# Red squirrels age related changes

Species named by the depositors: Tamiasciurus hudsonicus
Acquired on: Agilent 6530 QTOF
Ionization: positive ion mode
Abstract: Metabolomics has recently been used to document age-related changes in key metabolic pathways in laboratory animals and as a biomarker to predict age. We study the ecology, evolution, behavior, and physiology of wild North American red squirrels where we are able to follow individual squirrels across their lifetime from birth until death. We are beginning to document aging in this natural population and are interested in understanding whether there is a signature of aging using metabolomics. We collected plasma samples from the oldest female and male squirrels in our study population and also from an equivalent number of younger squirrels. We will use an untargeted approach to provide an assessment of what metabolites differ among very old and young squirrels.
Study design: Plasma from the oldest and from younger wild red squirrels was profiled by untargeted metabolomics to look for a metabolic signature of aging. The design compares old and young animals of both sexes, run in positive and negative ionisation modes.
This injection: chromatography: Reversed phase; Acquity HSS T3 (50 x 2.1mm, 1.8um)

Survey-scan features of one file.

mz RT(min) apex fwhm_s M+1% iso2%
752.522 23.95 1.1e5 4 43 -
722.555 23.97 5.4e4 4 49 14
125.986 23.99 7.3e4 40 - -
143.959 23.99 5.4e4 40 - -
901.727 23.99 5.3e4 11 61 -
184.985 23.99 4.8e4 40 - -
84.960 24.00 3.0e4 40 - -
168.982 24.01 4.0e4 40 - -
802.539 24.03 6.6e4 4 50 -
778.539 24.05 1.0e5 3 47 -
756.556 24.05 1.4e5 3 45 -
725.559 24.06 2.5e5 7 43 10
371.265 24.06 6.2e4 8 41 -
722.546 24.07 2.8e4 6 96 -
703.577 24.09 1.6e6 5 46 11
780.555 24.12 2.2e5 4 49 -
802.536 24.13 6.7e4 4 48 -
803.538 24.13 3.3e4 7 - -
756.555 24.15 1.5e5 6 47 13
778.536 24.15 6.6e4 5 47 -
768.552 24.15 2.4e4 4 52 -
806.570 24.17 2.1e5 5 49 14
828.552 24.17 9.6e4 4 52 18
706.542 24.17 6.7e4 3 46 11
728.522 24.17 3.0e4 3 - -
744.555 24.19 6.1e4 4 47 12
766.537 24.19 2.6e4 4 47 -
782.572 24.21 5.6e5 5 49 13
804.553 24.21 2.2e5 5 47 -
410.762 24.21 3.9e4 5 48 -
729.593 24.24 3.2e5 4 46 12
384.273 24.24 2.9e4 4 47 -
751.574 24.25 1.0e5 4 46 12
125.986 24.26 5.7e4 13 5 -
143.959 24.27 4.1e4 13 - -
184.985 24.27 3.4e4 13 8 40
168.982 24.27 3.0e4 13 18 5
732.556 24.29 3.5e5 4 44 11
754.538 24.29 1.8e5 3 45 -
385.754 24.29 3.3e4 4 45 -
727.572 24.30 3.3e4 4 45 -
705.591 24.31 1.2e5 4 44 11
806.570 24.35 9.5e5 5 53 15
828.552 24.35 2.6e5 5 51 15
422.762 24.35 4.5e4 5 52 -
764.532 24.35 2.6e4 3 53 -
717.591 24.36 4.3e4 4 45 12
410.762 24.38 3.4e4 3 53 -
804.552 24.39 2.1e5 3 49 -
782.570 24.40 1.4e6 4 52 14
758.571 24.49 1.5e6 7 47 13
780.553 24.50 2.2e5 5 47 -
398.762 24.52 3.3e4 5 45 -
808.587 24.55 5.4e5 5 51 15
830.568 24.55 1.4e5 4 49 18
423.769 24.55 2.6e4 4 52 -
746.570 24.57 3.3e4 4 44 15
806.569 24.60 2.3e5 11 49 -
411.770 24.60 4.1e4 7 49 -
125.986 24.61 3.4e4 9 - -
731.609 24.65 1.8e5 7 - -
784.587 24.68 1.4e6 10 51 14
732.611 24.69 8.0e4 7 - -
766.577 24.70 4.9e5 4 49 13
808.588 24.70 4.1e5 5 48 -
369.353 24.70 1.6e5 5 28 4
753.589 24.70 2.6e4 7 - -
788.561 24.71 8.0e4 3 48 -
830.569 24.71 5.4e4 4 52 -
834.601 24.72 4.1e4 6 53 18
796.587 24.73 1.1e5 4 50 15
724.529 24.73 9.8e4 3 44 12
818.576 24.73 2.4e4 5 53 -
734.572 24.74 3.1e5 4 45 11
792.592 24.74 7.9e4 4 54 -
756.554 24.74 7.0e4 5 45 -
742.577 24.75 2.7e5 4 47 13
764.557 24.76 6.4e4 5 46 -
772.586 24.79 1.2e5 5 46 20
794.573 24.79 5.5e4 5 48 -
143.959 24.80 3.4e4 7 - -
184.985 24.80 2.8e4 7 7 39
168.983 24.80 2.5e4 7 17 6
832.582 24.80 5.8e4 5 52 -
125.986 24.80 5.5e4 7 - -
810.601 24.81 1.3e5 6 51 16
814.572 24.82 2.5e4 5 50 -
790.572 24.83 1.0e5 4 50 -
768.591 24.84 3.0e5 4 48 13
757.621 24.85 7.8e4 4 56 16
750.543 24.85 2.9e4 5 49 -
744.591 24.89 4.5e4 6 50 14
760.587 24.90 1.4e6 7 49 13
782.569 24.94 2.5e5 8 47 -
399.770 24.95 4.3e4 5 45 -
794.606 24.98 2.3e5 5 52 15
816.586 24.98 7.0e4 5 51 19
834.602 24.99 2.9e5 5 54 17
856.582 25.00 1.0e5 5 52 17
125.986 25.02 4.8e4 8 5 -
